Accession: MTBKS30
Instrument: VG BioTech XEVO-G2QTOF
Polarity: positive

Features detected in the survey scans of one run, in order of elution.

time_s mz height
278 636.309 5.2e2
279 1056.530 6.0e2
279 547.201 4.8e2
279 623.381 1.1e3
279 554.261 7.2e2
279 423.107 5.8e2
279 1056.504 5.7e2
279 1064.487 6.1e2
279 622.268 5.9e2
279 1066.486 5.0e2
279 577.298 1.2e3
279 119.085 9.5e2
279 587.357 8.3e2
279 948.521 5.3e2
279 389.288 5.0e2
279 754.320 1.0e3
279 484.275 6.1e2
279 574.284 1.2e3
279 506.201 5.2e2
279 623.376 1.4e3
279 311.236 1.4e3
279 855.324 5.4e2
280 636.295 6.5e2
280 512.302 6.2e2
280 578.298 5.8e2
280 330.255 5.4e2
280 607.262 5.0e2
280 786.451 9.4e2
280 173.153 7.2e2
280 770.330 1.1e3
280 767.413 8.8e2
280 587.351 7.7e2
280 459.212 5.0e2
280 787.440 4.7e2
280 99.080 4.7e2
280 554.253 5.9e2
280 461.321 4.9e2
280 767.435 4.7e2
280 949.487 4.6e2
280 786.432 1.4e3
